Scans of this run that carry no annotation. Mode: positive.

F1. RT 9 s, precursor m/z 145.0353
strong (>30%): 84.9598
medium (5-30%): 102.9703 120.9809 121.9662 122.0192
weak (<5%): 56.9653 62.9295 98.0965 99.0442 100.1121

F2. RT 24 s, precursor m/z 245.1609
strong (>30%): 70.0655 100.0757 116.0708 158.0926 245.1635
medium (5-30%): 72.0811 84.0809 86.0965 113.0347 115.0868 175.1193 186.1127 200.1281 228.1366

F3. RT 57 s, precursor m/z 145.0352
strong (>30%): 84.9598 122.0192
medium (5-30%): 102.9703 120.9808 121.9662
weak (<5%): 56.9653 85.9634 86.0965 97.0078 98.0601 99.0441

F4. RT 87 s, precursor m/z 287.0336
strong (>30%): 264.0176 282.0285
medium (5-30%): 112.0758 208.8825 226.8930 236.0240 238.0387 256.0497
weak (<5%): 70.0653 84.0812 86.0966

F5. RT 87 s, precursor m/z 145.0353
strong (>30%): 84.9598 122.0193
medium (5-30%): 102.9703 120.9809 121.9662
weak (<5%): 56.9653 85.9631 97.0077 99.0441

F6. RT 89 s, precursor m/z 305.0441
strong (>30%): 264.0176 282.0284
medium (5-30%): 90.9766 238.0380 256.0503
weak (<5%): 69.0908 86.0966 142.0503 146.8699 161.1488 226.8946 253.8801 265.8059 300.0396

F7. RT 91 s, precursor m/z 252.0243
strong (>30%): 252.0242
medium (5-30%): 71.8997 86.0965 194.2064 228.9126
weak (<5%): 71.1008 73.8823 92.9186

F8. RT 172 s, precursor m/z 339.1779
strong (>30%): 339.1780
medium (5-30%): 84.0811 180.1022 208.0965
weak (<5%): 70.0656 86.0964 121.0647 132.9060 253.7684

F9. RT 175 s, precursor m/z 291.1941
strong (>30%): 62.8837 69.0702 81.0702 86.0968 93.0700 106.0295 110.9648

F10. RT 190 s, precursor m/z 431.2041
strong (>30%): 431.2046
medium (5-30%): 70.0656 72.0809 81.0703 84.0810 86.0968 95.0495 107.0494 123.1165 160.1127 216.1237 271.9465 273.1270 391.2091

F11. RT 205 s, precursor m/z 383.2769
strong (>30%): 383.2786
weak (<5%): 70.9558 84.0811 86.0966 120.0810 128.0961 166.0874 168.9069 250.9322 293.1916 316.0421 341.8742

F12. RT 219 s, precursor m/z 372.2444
strong (>30%): 372.2480
medium (5-30%): 53.0504 81.0701 86.0961 90.9768 95.0854 107.0857 109.1009 116.0280 121.1017 130.0656 232.0947 320.9875

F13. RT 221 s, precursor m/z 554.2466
strong (>30%): 554.2468
medium (5-30%): 68.0891 86.0966 114.9669 148.0040 187.1460 337.4102 518.2284 536.2334

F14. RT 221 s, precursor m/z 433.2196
strong (>30%): 433.2211
weak (<5%): 81.0700 86.0966 109.1013 121.1016 135.1177 145.1017 159.1170 183.9037 187.1485 206.1351 385.0793 394.0669 415.2096

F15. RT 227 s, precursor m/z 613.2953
strong (>30%): 126.0220 337.2530 365.1478 462.2681 613.3013
medium (5-30%): 202.0841 209.1330 313.1514 319.2416 321.1579 325.1530 366.1511 463.2696 480.2786

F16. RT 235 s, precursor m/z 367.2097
strong (>30%): 367.2099
medium (5-30%): 90.9767
weak (<5%): 59.0496 70.0653 137.0598

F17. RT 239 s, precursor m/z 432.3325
strong (>30%): 118.0863
medium (5-30%): 432.3322
weak (<5%): 120.0659

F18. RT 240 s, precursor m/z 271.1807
strong (>30%): 271.1804
medium (5-30%): 84.9599 192.9112 220.9063 248.9007 256.1564 266.9108
weak (<5%): 61.9878 67.0549 110.8715 174.9021 215.1302 238.9160 251.0486

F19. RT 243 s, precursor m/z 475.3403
strong (>30%): 475.3452
medium (5-30%): 94.0721 110.0717 118.8707 155.0001 156.0769 316.2216 393.2004 435.2385 459.2032
weak (<5%): 51.0132

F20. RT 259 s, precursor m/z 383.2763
strong (>30%): 383.2788
weak (<5%): 50.9266 74.0716 81.0703 89.0458 229.8752 316.8816

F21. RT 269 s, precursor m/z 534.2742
strong (>30%): 447.2418 465.2530
medium (5-30%): 411.2206 429.2316 448.2461 466.2560 483.2626 511.2569
weak (<5%): 393.2106 493.2467

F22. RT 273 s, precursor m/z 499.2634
strong (>30%): 90.9767 431.2784 453.2600
medium (5-30%): 126.0226 435.2477 471.8604
weak (<5%): 59.0498 64.0014 75.0268 81.0702 93.0703 183.1023 281.7039

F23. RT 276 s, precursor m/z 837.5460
strong (>30%): 429.2616 430.2659 431.2767
weak (<5%): 112.0052 128.8388 142.9398 201.1854

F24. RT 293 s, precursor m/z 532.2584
strong (>30%): 463.2371 481.2492
medium (5-30%): 445.2260
weak (<5%): 71.1023 76.0991 81.0359 118.9184 188.8000 332.9505 415.4041

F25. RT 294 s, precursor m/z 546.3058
strong (>30%): 140.0683 395.2943 413.3065
medium (5-30%): 56.0712 109.9239 118.0874 146.0213 148.0995 264.0231 305.2212 414.3082 466.3538

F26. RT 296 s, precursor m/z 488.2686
strong (>30%): 447.2404 465.2519
medium (5-30%): 80.9480 93.0692 102.0717 112.0538 217.9828 219.7620 318.1571 411.2240 416.3850 483.2688

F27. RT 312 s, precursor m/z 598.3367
strong (>30%): 162.0552 180.1028 190.0501 208.0607
medium (5-30%): 181.1063
weak (<5%): 51.0405 87.0031 121.1021 126.0220 163.0576 188.0942

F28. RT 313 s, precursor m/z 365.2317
strong (>30%): 365.2303
medium (5-30%): 90.9767
weak (<5%): 52.9866 57.9022 64.9399 68.9094 98.9328 118.0973 272.2219 299.1379

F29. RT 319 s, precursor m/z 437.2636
strong (>30%): 437.2625
weak (<5%): 64.9541 90.9771 104.9662 111.0185 134.0869 187.1468 358.1330

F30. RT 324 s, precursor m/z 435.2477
strong (>30%): 435.2491
medium (5-30%): 90.9769 220.9349
weak (<5%): 64.0468 75.0406 94.8975 96.0066 105.0694 159.8189 410.2160

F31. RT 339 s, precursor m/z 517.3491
strong (>30%): 517.3459
medium (5-30%): 56.0581 80.9557 139.1191 195.0973 229.1435 325.8853 443.3143 449.2602

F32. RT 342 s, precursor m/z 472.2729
strong (>30%): 80.9481 413.2357 431.2470 449.2573
medium (5-30%): 450.2613 467.2669
weak (<5%): 95.0857 105.0704 149.0963 231.2584 320.1574 395.2291 432.2496 453.0537

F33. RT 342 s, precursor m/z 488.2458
strong (>30%): 411.1986 429.2086
medium (5-30%): 192.1168 402.1039 409.1801 412.1975 427.1919 447.2197
weak (<5%): 63.9372 85.8689

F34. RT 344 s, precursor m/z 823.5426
strong (>30%): 431.2524 449.2567
medium (5-30%): 413.2361 467.2686
weak (<5%): 77.0092 119.0857 432.2599 641.7374

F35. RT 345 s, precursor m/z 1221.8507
strong (>30%): 437.2643
medium (5-30%): 435.2468 438.2678
weak (<5%): 123.9435 198.0928 358.0707 371.6655 427.2046 439.6672 624.1233 1216.7070

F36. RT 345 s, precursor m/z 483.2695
strong (>30%): 437.2643
medium (5-30%): 438.2663
weak (<5%): 436.2510

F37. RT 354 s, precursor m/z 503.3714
strong (>30%): 503.3725
medium (5-30%): 90.9767 93.0701 101.8835 148.0053 252.8819 282.1409 301.3269

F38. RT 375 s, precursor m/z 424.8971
strong (>30%): 90.9768 220.9350 288.9213
weak (<5%): 151.0753 158.9650

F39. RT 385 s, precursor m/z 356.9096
strong (>30%): 90.9767 220.9349
medium (5-30%): 288.9214

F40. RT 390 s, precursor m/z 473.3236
strong (>30%): 64.9778 473.3239
medium (5-30%): 88.8827 140.0688 180.8203 200.9532 238.9156 291.9217 319.2737

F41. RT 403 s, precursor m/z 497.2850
strong (>30%): 90.9768 429.2982
medium (5-30%): 149.0965 277.8849 374.0489 399.3344
weak (<5%): 82.9872 132.0592

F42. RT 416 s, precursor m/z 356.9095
strong (>30%): 90.9767 220.9350
medium (5-30%): 288.9216
weak (<5%): 158.9649

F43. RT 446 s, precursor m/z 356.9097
strong (>30%): 90.9767 220.9350
medium (5-30%): 288.9219
weak (<5%): 80.9482 158.9655 228.0477 283.9940

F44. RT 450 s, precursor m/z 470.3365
strong (>30%): 321.2766 470.3370
medium (5-30%): 322.2793
weak (<5%): 90.9767 129.9876 172.0487 185.8897 213.0893 275.9218 377.6558 382.4229 456.2752

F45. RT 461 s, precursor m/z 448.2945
strong (>30%): 299.2334 448.2954
medium (5-30%): 90.9766 107.9667 158.9641 184.8890
weak (<5%): 121.9487

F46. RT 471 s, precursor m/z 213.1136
strong (>30%): 88.0759 213.1139
medium (5-30%): 201.1643

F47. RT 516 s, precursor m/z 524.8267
strong (>30%): 184.8890 252.8756 320.8636
medium (5-30%): 58.9046 59.9682 75.0623 167.1096 224.8510
weak (<5%): 60.0441
